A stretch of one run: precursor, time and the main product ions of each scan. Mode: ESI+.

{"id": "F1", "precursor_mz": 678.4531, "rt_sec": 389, "mz": [89.0587, 115.0727, 164.1166, 175.0974, 189.2267, 515.8350, 533.3781, 669.9571, 670.9346, 678.4539], "y": [26, 30, 26, 27, 26, 27, 26, 33, 28, 100]}

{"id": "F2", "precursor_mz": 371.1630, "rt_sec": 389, "mz": [90.9769, 115.0749, 158.0561, 175.1448, 241.1847, 268.2645, 311.3007, 349.1889, 353.2535, 371.1603], "y": [100, 59, 56, 48, 49, 59, 59, 46, 47, 54]}

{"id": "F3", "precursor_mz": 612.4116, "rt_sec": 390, "mz": [133.0853, 155.1108, 227.2012, 248.2085, 412.2079, 551.2333, 578.4117, 603.8954, 606.3773, 612.4123], "y": [56, 59, 100, 58, 57, 57, 63, 70, 63, 58]}

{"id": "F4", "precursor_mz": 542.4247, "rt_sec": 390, "mz": [103.0767, 155.0712, 171.1062, 199.1433, 199.2331, 283.1535, 355.1992, 377.1308, 540.2918, 542.4283], "y": [49, 61, 48, 47, 47, 57, 47, 61, 52, 100]}

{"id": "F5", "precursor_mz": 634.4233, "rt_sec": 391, "mz": [133.0900, 222.9571, 274.1870, 285.1306, 333.7175, 371.2377, 458.3538, 474.6781, 625.9246, 634.4233], "y": [49, 47, 50, 49, 54, 47, 53, 47, 100, 69]}

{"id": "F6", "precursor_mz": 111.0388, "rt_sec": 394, "mz": [98.5101, 98.5796, 106.2310], "y": [100, 15, 56]}

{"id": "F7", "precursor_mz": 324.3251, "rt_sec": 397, "mz": [111.1173, 181.1222, 284.1443, 324.3279], "y": [23, 25, 24, 100]}

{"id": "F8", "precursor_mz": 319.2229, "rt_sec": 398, "mz": [89.0587, 111.1319, 207.0070, 214.1902, 220.9607, 235.2384, 240.1052, 283.2592, 299.3001, 319.2204], "y": [29, 24, 28, 25, 23, 27, 32, 38, 21, 100]}

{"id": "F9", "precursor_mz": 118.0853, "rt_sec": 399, "mz": [108.7743, 118.0858], "y": [27, 100]}

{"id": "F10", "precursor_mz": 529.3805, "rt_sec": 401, "mz": [89.0618, 133.0876, 168.1132, 177.1094, 213.2515, 520.8618, 521.3770, 521.8732, 523.3507, 529.3810], "y": [100, 86, 62, 69, 68, 90, 95, 59, 83, 71]}

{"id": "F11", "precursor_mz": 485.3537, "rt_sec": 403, "mz": [89.0580, 102.0663, 133.0862, 144.0786, 177.1142, 210.1220, 291.7307, 384.2385, 476.8428, 477.3372], "y": [67, 50, 67, 50, 100, 56, 71, 68, 60, 56]}

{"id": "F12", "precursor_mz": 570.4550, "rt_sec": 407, "mz": [109.1002, 126.1009, 173.0962, 208.1357, 243.1710, 320.1919, 398.3138, 553.4351, 554.4399, 570.4622], "y": [56, 49, 52, 55, 49, 44, 45, 51, 100, 89]}

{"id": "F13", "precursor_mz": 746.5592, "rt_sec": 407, "mz": [120.9049, 133.0878, 177.1115, 243.1586, 283.1771, 313.1944, 323.0012, 413.2057, 695.4315, 746.5616], "y": [32, 61, 34, 35, 31, 32, 34, 30, 33, 100]}

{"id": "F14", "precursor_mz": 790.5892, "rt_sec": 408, "mz": [113.1298, 133.0811, 141.1658, 177.1123, 271.2719, 366.1363, 479.1935, 690.8101, 757.0371, 790.5883], "y": [55, 61, 34, 70, 35, 31, 32, 33, 32, 100]}

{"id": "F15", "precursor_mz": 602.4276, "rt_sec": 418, "mz": [95.0819, 137.1043, 144.0834, 177.1180, 201.1626, 321.9049, 324.2132, 375.2221, 599.3961, 602.4203], "y": [60, 63, 61, 97, 100, 58, 59, 58, 60, 80]}

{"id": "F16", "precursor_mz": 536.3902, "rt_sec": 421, "mz": [89.0555, 117.0947, 177.1072, 221.1328, 243.1511, 414.7666, 527.8792, 528.3823, 530.8694, 534.3289], "y": [100, 53, 47, 52, 89, 52, 92, 88, 49, 46]}

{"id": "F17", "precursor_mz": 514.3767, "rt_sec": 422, "mz": [89.0587, 117.0913, 191.1815, 193.1768, 296.1891, 407.2464, 505.8731, 506.3594, 508.3401, 514.3725], "y": [41, 39, 37, 37, 35, 38, 100, 83, 41, 41]}

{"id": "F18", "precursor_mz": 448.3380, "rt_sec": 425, "mz": [89.0606, 124.0863, 133.0862, 155.1009, 177.1085, 333.1911, 340.7234, 439.8240, 441.3164, 442.2957], "y": [100, 41, 63, 45, 43, 47, 56, 78, 57, 50]}

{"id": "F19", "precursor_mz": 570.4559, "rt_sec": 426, "mz": [133.0887, 135.0970, 146.8841, 199.1293, 237.1634, 283.1769, 371.2343, 553.4368, 554.4356, 570.4507], "y": [30, 23, 23, 24, 23, 21, 28, 68, 23, 100]}

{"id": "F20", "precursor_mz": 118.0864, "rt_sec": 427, "mz": [118.0859, 118.2030], "y": [100, 6]}

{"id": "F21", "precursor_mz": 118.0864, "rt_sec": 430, "mz": [91.0585, 118.0879], "y": [45, 100]}

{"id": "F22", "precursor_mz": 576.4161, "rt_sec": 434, "mz": [237.1877, 263.1992, 316.1950, 397.3434, 398.3576, 540.3698, 557.4264, 564.7095, 573.7448, 576.4162], "y": [15, 12, 12, 38, 15, 12, 12, 12, 13, 100]}

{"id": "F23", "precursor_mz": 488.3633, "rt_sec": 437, "mz": [113.0621, 123.1161, 158.9661, 197.1285, 321.2170, 444.0686, 470.3257, 471.3705, 486.3574, 488.3642], "y": [15, 14, 15, 18, 14, 17, 14, 15, 14, 100]}

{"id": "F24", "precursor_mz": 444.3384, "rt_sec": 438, "mz": [156.9684, 175.1501, 191.0716, 225.2278, 279.1570, 301.1329, 301.2054, 320.9108, 351.6899, 444.3375], "y": [24, 18, 22, 21, 19, 21, 22, 17, 25, 100]}

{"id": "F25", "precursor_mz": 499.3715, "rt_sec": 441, "mz": [89.0595, 102.0661, 133.0847, 199.1250, 297.2268, 327.7619, 384.7400, 490.8486, 490.8746, 491.3638], "y": [100, 98, 62, 43, 65, 42, 42, 43, 42, 46]}

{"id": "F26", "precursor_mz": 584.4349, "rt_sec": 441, "mz": [87.0460, 107.0913, 133.0887, 177.1177, 217.1215, 285.0804, 313.1733, 331.2130, 405.3433, 527.3610], "y": [63, 69, 100, 57, 62, 60, 59, 57, 65, 75]}

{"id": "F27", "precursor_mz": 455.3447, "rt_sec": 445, "mz": [89.0571, 102.0649, 133.0865, 221.1363, 285.2914, 340.2088, 340.7030, 348.7252, 447.3339, 449.3123], "y": [66, 66, 77, 59, 64, 75, 80, 69, 83, 100]}

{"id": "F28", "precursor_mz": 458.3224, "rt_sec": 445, "mz": [85.1005, 133.0862, 166.0868, 177.1104, 188.1002, 221.1341, 232.1250, 340.2129, 351.1991, 449.8093], "y": [41, 58, 40, 94, 74, 50, 67, 46, 100, 48]}

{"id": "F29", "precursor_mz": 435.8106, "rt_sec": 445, "mz": [89.0584, 133.0854, 141.1655, 177.1113, 210.1153, 232.1237, 318.1975, 318.7026, 427.2990, 427.7901], "y": [93, 100, 40, 46, 84, 76, 67, 42, 48, 51]}

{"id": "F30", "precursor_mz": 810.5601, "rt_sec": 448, "mz": [133.0908, 146.0948, 263.1411, 371.1664, 496.7444, 715.3879, 747.2441, 789.6064, 806.5980, 810.5585], "y": [53, 47, 44, 42, 41, 53, 44, 42, 81, 100]}

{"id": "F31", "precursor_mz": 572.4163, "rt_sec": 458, "mz": [97.1028, 124.0797, 133.0907, 177.1129, 199.1236, 214.7785, 221.1382, 335.2663, 461.2567, 563.9129], "y": [52, 55, 100, 53, 55, 52, 56, 51, 53, 55]}

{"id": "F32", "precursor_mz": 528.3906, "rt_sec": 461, "mz": [133.0877, 255.1571, 276.1524, 277.0319, 304.2352, 315.2310, 408.2339, 519.8792, 520.3898, 520.8855], "y": [100, 43, 46, 51, 43, 48, 43, 62, 47, 52]}

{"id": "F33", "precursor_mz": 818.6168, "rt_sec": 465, "mz": [133.0858, 177.1127, 284.1711, 313.2643, 313.6901, 326.2278, 556.8572, 757.5447, 801.5985, 818.6215], "y": [20, 14, 15, 14, 15, 17, 14, 15, 24, 100]}

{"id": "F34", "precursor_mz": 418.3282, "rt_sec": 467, "mz": [85.1020, 199.1293, 217.1595, 295.0782, 296.1828, 296.6820, 304.2976, 307.1706, 409.8099, 412.2835], "y": [61, 67, 62, 59, 100, 84, 56, 53, 56, 59]}

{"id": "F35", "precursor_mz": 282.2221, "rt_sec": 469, "mz": [90.0332, 137.0951, 150.0695, 205.1266, 210.1279, 211.1377, 212.0255, 227.0903, 270.2511, 282.2217], "y": [6, 6, 6, 5, 5, 11, 6, 9, 7, 100]}

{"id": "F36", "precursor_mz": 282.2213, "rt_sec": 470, "mz": [111.1173, 113.0959, 123.0411, 135.1167, 171.1062, 240.0807, 244.9037, 261.1072, 267.1878, 282.2204], "y": [34, 51, 27, 25, 28, 27, 37, 37, 33, 100]}

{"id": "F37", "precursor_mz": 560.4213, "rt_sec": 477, "mz": [269.2816, 282.2713, 284.1783, 302.2103, 407.7523, 408.8168, 459.2185, 506.3662, 545.3082, 560.4187], "y": [45, 48, 53, 46, 50, 50, 46, 48, 47, 100]}

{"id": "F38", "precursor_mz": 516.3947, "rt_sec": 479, "mz": [89.0579, 159.1127, 195.0992, 221.1354, 245.1466, 313.2682, 406.2002, 415.6824, 481.3531, 516.3937], "y": [33, 21, 19, 23, 19, 30, 19, 21, 30, 100]}

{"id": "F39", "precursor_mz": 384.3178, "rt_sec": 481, "mz": [109.0608, 151.1430, 167.9949, 237.0840, 263.0448, 338.3368, 365.4063, 367.2365, 370.3019, 384.3133], "y": [29, 21, 33, 21, 24, 21, 21, 21, 22, 100]}

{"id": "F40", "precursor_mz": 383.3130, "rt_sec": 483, "mz": [90.9751, 97.0637, 266.2043, 317.2073, 345.1148, 359.1970, 368.3875, 381.2693, 381.3275, 383.3187], "y": [30, 29, 21, 21, 26, 24, 26, 25, 25, 100]}

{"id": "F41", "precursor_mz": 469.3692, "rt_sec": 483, "mz": [89.0607, 95.0840, 125.1294, 133.0910, 137.1301, 161.1327, 391.3605, 409.3482, 460.8558, 469.3652], "y": [67, 56, 44, 58, 74, 44, 60, 58, 49, 100]}

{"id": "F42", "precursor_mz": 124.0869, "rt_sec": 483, "mz": [79.1152, 124.0874], "y": [4, 100]}

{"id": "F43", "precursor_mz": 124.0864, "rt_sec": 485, "mz": [123.0963, 124.0399, 124.0857], "y": [30, 35, 100]}

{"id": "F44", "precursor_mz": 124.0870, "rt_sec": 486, "mz": [84.0562, 124.0863], "y": [29, 100]}

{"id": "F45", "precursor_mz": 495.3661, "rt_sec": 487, "mz": [104.1087, 183.1023, 186.9502, 215.1779, 216.0010, 265.1479, 381.2963, 465.6649, 493.3613, 495.3680], "y": [19, 21, 27, 20, 22, 17, 31, 27, 22, 100]}

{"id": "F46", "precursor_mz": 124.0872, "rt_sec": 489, "mz": [123.9691, 124.0311, 124.0862, 124.1086], "y": [10, 13, 100, 7]}

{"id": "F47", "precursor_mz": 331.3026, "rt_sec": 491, "mz": [98.9965, 149.0639, 155.1059, 167.8815, 181.0716, 234.1454, 285.9739, 316.0576, 329.2188, 331.3029], "y": [37, 83, 46, 37, 41, 42, 50, 45, 41, 100]}

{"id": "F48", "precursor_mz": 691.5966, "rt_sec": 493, "mz": [168.0404, 227.1323, 294.0820, 350.8069, 417.2442, 419.8023, 422.7605, 625.1909, 643.3896, 691.5925], "y": [44, 43, 43, 43, 49, 50, 43, 43, 43, 100]}

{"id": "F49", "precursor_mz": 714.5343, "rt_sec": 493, "mz": [84.9151, 149.1310, 157.0530, 191.1761, 250.2495, 270.8365, 309.1440, 432.1519, 530.2884, 714.5375], "y": [66, 48, 59, 51, 50, 48, 74, 56, 55, 100]}

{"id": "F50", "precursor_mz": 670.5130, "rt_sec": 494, "mz": [98.0986, 133.0956, 159.0776, 177.1192, 189.0136, 245.1373, 260.9566, 460.7961, 509.4096, 670.5148], "y": [25, 30, 25, 33, 27, 25, 26, 31, 29, 100]}

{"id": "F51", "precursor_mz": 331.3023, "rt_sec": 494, "mz": [145.1067, 149.0612, 149.0800, 195.0159, 197.1315, 207.1418, 219.0563, 221.8781, 313.2903, 331.3023], "y": [24, 100, 28, 24, 26, 27, 24, 24, 30, 28]}

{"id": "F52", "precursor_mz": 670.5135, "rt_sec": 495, "mz": [133.1093, 205.1095, 239.1454, 284.8119, 327.2020, 413.2742, 447.2919, 509.7669, 668.4678, 670.5079], "y": [20, 31, 19, 18, 30, 18, 33, 17, 36, 100]}

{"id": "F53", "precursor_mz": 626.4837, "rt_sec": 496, "mz": [118.0950, 133.0828, 141.1705, 177.1118, 252.8697, 282.2011, 541.7116, 607.4590, 624.4458, 626.4808], "y": [12, 20, 14, 15, 12, 12, 12, 15, 16, 100]}

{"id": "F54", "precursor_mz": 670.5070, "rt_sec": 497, "mz": [201.1007, 267.1523, 291.2016, 344.7973, 436.3070, 445.7293, 475.3889, 506.3302, 653.4709, 670.5078], "y": [69, 54, 62, 51, 54, 58, 65, 57, 55, 100]}

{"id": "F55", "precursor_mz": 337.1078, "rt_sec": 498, "mz": [90.9789, 103.0546, 120.1563, 122.0684, 151.0966, 184.8821, 198.9948, 204.1456, 244.8417], "y": [75, 69, 47, 42, 100, 43, 56, 53, 40]}

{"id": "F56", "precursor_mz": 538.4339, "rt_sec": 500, "mz": [158.9720, 161.0794, 177.1155, 198.9889, 263.0477, 387.4304, 416.8216, 493.4579, 517.7463, 538.4320], "y": [13, 12, 20, 13, 12, 14, 12, 23, 12, 100]}

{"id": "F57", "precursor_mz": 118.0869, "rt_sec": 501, "mz": [102.0579, 115.6257, 115.7647, 118.0865], "y": [45, 9, 31, 100]}

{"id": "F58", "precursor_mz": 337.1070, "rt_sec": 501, "mz": [118.0085, 187.0533, 190.0999, 219.0029, 222.9035, 242.8453, 253.9041, 297.9020, 335.3097, 337.1082], "y": [29, 26, 30, 24, 25, 22, 19, 24, 21, 100]}

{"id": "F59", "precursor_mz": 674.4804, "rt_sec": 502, "mz": [189.1108, 213.1068, 350.2187, 383.2049, 401.2216, 469.3745, 483.3715, 641.4591, 657.4458, 671.5146], "y": [50, 58, 53, 58, 100, 60, 79, 53, 49, 54]}

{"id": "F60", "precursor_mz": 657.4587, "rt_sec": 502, "mz": [184.8847, 213.1123, 227.1297, 383.2041, 397.9010, 401.2213, 483.3771, 639.4457, 640.4933, 641.4496], "y": [70, 66, 70, 68, 55, 100, 56, 89, 52, 58]}

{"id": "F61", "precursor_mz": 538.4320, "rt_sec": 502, "mz": [133.0866, 183.2072, 212.2513, 240.1516, 262.1137, 313.2610, 493.9707, 494.8415, 535.4716, 538.4335], "y": [40, 39, 37, 40, 40, 48, 49, 38, 37, 100]}

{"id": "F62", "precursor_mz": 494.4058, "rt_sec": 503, "mz": [116.1287, 133.0855, 146.0926, 182.8979, 205.1067, 223.9765, 239.1536, 299.2958, 449.3856, 494.4071], "y": [29, 48, 32, 32, 31, 29, 51, 40, 100, 89]}

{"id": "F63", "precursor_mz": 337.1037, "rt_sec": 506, "mz": [131.0416, 151.0955, 190.9204, 197.9499, 268.9616, 296.3327, 319.2852, 335.1825, 337.1042], "y": [47, 53, 26, 34, 11, 43, 20, 32, 100]}

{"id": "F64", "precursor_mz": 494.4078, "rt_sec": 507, "mz": [171.0177, 184.8981, 226.2252, 299.0561, 346.7895, 361.8993, 449.3823, 477.4018, 491.3142, 491.3671], "y": [46, 49, 66, 50, 100, 51, 53, 43, 44, 55]}

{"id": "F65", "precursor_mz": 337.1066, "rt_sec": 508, "mz": [111.1194, 147.9243, 162.9038, 184.9819, 256.2664, 303.8572, 305.8530, 319.2851, 320.2912, 337.1073], "y": [38, 30, 30, 25, 21, 30, 25, 21, 29, 100]}

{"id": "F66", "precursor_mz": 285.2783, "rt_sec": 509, "mz": [89.0625, 97.1008, 103.0747, 113.1319, 124.8648, 158.9646, 233.1637, 241.1384, 244.1235, 285.2824], "y": [33, 28, 28, 31, 31, 28, 36, 32, 33, 100]}

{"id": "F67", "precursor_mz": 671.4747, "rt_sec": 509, "mz": [158.9721, 227.1281, 228.1300, 397.2252, 398.2252, 415.2338, 483.3714, 484.3724, 653.4728, 654.4739], "y": [30, 100, 41, 78, 31, 79, 56, 31, 55, 30]}

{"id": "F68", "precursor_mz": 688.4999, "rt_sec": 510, "mz": [227.1253, 228.1369, 397.2190, 398.2200, 415.2349, 483.3636, 653.4669, 654.4543, 671.4784, 686.5465], "y": [100, 35, 83, 42, 50, 32, 70, 47, 29, 34]}

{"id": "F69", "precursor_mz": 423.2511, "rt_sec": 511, "mz": [187.0289, 229.1981, 341.1853, 359.2112, 377.2228, 379.2099, 395.2337, 400.7652, 402.2177, 405.3189], "y": [47, 48, 44, 42, 63, 46, 100, 42, 48, 43]}

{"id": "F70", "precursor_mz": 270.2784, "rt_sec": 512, "mz": [268.8900, 270.1922, 270.2849], "y": [23, 17, 100]}

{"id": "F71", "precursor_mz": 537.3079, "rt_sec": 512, "mz": [194.1311, 215.9892, 325.2807, 352.8388, 405.1948, 405.3069, 456.3003, 473.2843, 535.4095, 537.3060], "y": [18, 23, 17, 17, 24, 18, 17, 17, 17, 100]}

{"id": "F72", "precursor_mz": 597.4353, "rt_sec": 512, "mz": [113.1044, 133.1069, 186.1166, 200.8638, 215.9746, 221.1428, 243.1801, 309.1683, 339.2931, 456.3597], "y": [68, 56, 53, 56, 49, 57, 63, 100, 53, 49]}

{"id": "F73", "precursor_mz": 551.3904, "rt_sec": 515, "mz": [144.0763, 233.0241, 244.1203, 377.2156, 378.2665, 543.8992, 549.2513, 549.3259, 549.3799, 551.3929], "y": [33, 33, 36, 32, 33, 30, 33, 34, 61, 100]}

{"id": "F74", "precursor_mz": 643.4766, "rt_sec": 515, "mz": [133.0909, 171.0932, 227.1300, 261.7147, 313.2961, 369.2293, 387.2353, 456.3683, 625.4613, 643.4724], "y": [42, 52, 74, 48, 43, 52, 80, 100, 85, 75]}

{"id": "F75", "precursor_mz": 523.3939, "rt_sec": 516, "mz": [177.1100, 184.8903, 195.1515, 199.1233, 212.0367, 265.2251, 330.8542, 381.3362, 521.3751, 521.4481], "y": [72, 51, 48, 53, 48, 58, 51, 49, 100, 74]}

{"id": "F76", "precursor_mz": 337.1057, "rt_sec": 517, "mz": [189.0023, 205.0808, 208.9077, 218.8735, 266.1974, 293.2062, 318.8518, 319.3099, 335.1241, 337.1076], "y": [63, 63, 79, 68, 65, 92, 63, 82, 61, 100]}

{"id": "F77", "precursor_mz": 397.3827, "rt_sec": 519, "mz": [115.9680, 135.1121, 161.1334, 176.9939, 179.1772, 189.1665, 260.2342, 278.0120, 279.0139, 397.3803], "y": [41, 28, 32, 27, 34, 45, 30, 28, 30, 100]}

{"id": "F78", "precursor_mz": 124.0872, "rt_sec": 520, "mz": [105.9565, 124.0876], "y": [15, 100]}

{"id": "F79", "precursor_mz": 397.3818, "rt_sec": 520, "mz": [121.1038, 135.1147, 158.9897, 162.1309, 175.1474, 176.9714, 190.9012, 237.0073, 261.2798, 397.3812], "y": [54, 47, 58, 52, 56, 100, 60, 47, 50, 81]}

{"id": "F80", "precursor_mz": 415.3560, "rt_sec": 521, "mz": [107.9632, 136.0751, 190.8902, 194.9602, 276.1590, 302.1548, 318.8627, 327.8494, 396.4193, 413.2692], "y": [35, 34, 33, 33, 36, 35, 47, 47, 55, 100]}

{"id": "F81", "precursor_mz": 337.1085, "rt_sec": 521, "mz": [98.1005, 107.0845, 109.0981, 111.0807, 159.0047, 199.9408, 277.2933, 307.2384, 321.3169, 337.1057], "y": [61, 62, 52, 46, 61, 41, 42, 50, 100, 91]}

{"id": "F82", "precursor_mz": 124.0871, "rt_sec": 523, "mz": [109.4182, 124.0866], "y": [33, 100]}

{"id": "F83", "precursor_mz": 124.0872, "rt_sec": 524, "mz": [84.0562, 124.0863], "y": [22, 100]}

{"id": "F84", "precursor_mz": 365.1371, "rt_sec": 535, "mz": [143.0997, 158.9622, 174.0600, 224.1342, 234.9034, 320.8539, 348.2796, 348.3241, 363.3381, 365.1346], "y": [42, 54, 42, 43, 42, 43, 42, 44, 55, 100]}

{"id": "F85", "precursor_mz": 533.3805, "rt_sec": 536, "mz": [184.8847, 254.2592, 352.8353, 365.1440, 383.0139, 427.0755, 433.1691, 530.9202, 531.4150, 533.3795], "y": [21, 19, 23, 19, 18, 21, 23, 27, 25, 100]}

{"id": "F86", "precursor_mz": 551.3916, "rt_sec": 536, "mz": [97.1008, 186.9529, 260.8568, 272.2680, 474.1499, 481.2887, 528.9890, 534.4869, 537.4998, 551.3892], "y": [37, 32, 32, 41, 38, 41, 38, 35, 31, 100]}

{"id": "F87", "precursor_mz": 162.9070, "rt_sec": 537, "mz": [117.9610, 135.9638, 162.9052], "y": [35, 88, 100]}

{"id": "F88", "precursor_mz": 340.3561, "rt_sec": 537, "mz": [135.0012, 185.0117, 224.9175, 242.8454, 283.1501, 289.2811, 325.3094, 340.3564], "y": [20, 35, 25, 19, 19, 30, 32, 100]}

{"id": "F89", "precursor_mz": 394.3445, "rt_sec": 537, "mz": [88.9799, 90.9753, 195.1268, 226.9477, 251.1783, 322.2532, 349.2260, 349.8764, 378.3361, 394.3437], "y": [26, 25, 22, 54, 24, 26, 23, 25, 24, 100]}

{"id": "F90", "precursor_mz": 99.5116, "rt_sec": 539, "mz": [78.9984, 99.5093], "y": [99, 100]}

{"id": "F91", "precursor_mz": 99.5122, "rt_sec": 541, "mz": [99.5123], "y": [100]}

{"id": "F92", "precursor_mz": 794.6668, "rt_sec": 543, "mz": [89.0718, 175.1393, 255.2302, 266.1942, 283.2639, 284.2650, 477.3276, 567.4433, 581.4127, 794.6728], "y": [26, 25, 80, 26, 100, 35, 24, 26, 33, 58]}

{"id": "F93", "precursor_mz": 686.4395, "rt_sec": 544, "mz": [148.9634, 216.9221, 227.2070, 284.8251, 385.1617, 467.3563, 483.3753, 632.8135, 669.5530, 686.4454], "y": [24, 23, 20, 33, 28, 26, 20, 30, 20, 100]}

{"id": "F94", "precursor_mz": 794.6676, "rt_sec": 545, "mz": [190.0232, 255.2363, 269.2515, 270.2531, 361.9220, 462.2646, 574.3690, 617.0601, 655.4309, 794.6663], "y": [47, 100, 44, 48, 46, 42, 42, 52, 41, 65]}

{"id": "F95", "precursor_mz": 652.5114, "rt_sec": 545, "mz": [90.9788, 96.0887, 139.0783, 190.8929, 194.1255, 295.2454, 317.9828, 392.7979, 395.3789, 520.1693], "y": [77, 100, 98, 83, 81, 94, 84, 88, 80, 89]}

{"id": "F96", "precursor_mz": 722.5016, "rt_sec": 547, "mz": [222.0882, 283.2606, 403.3044, 404.7469, 433.2435, 442.3055, 607.3852, 676.5674, 685.4328, 719.4871], "y": [32, 48, 34, 41, 34, 31, 30, 33, 100, 39]}

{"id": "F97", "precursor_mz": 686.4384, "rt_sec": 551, "mz": [117.0903, 177.1314, 302.8289, 318.2239, 321.0744, 395.0311, 541.3872, 548.9111, 668.3807, 686.4390], "y": [8, 8, 8, 8, 8, 9, 8, 8, 10, 100]}

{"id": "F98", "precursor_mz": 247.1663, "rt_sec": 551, "mz": [80.9474, 120.9747, 124.0873, 136.0728, 178.9989, 188.9997, 230.1320, 247.1689], "y": [41, 36, 100, 31, 50, 51, 44, 42]}

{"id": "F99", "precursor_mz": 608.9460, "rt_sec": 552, "mz": [117.0882, 161.1249, 174.1543, 175.1289, 183.0564, 214.1670, 261.2003, 307.2627, 318.2026, 405.1627], "y": [70, 72, 86, 70, 71, 70, 68, 100, 70, 71]}

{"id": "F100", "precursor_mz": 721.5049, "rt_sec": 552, "mz": [117.0934, 158.9661, 268.1244, 283.2659, 284.8150, 311.2936, 337.1653, 495.2726, 663.4354, 721.5020], "y": [87, 71, 73, 88, 70, 89, 67, 94, 98, 100]}

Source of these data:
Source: Homo sapiens
Acquired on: maXis
Study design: Skin swabs from healthy volunteers were collected weekly over 9 weeks while beauty product use was stopped, then a set of common products was applied, then normal routines resumed. The study asks how personal care products change skin chemistry and how long their ingredients persist.
Material: skin swab, Foot
Method: C18 positive ESI, maXis Q-TOF
Time: week 0.5
Clinical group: healthy
Treatment: personal products before study
Dataset: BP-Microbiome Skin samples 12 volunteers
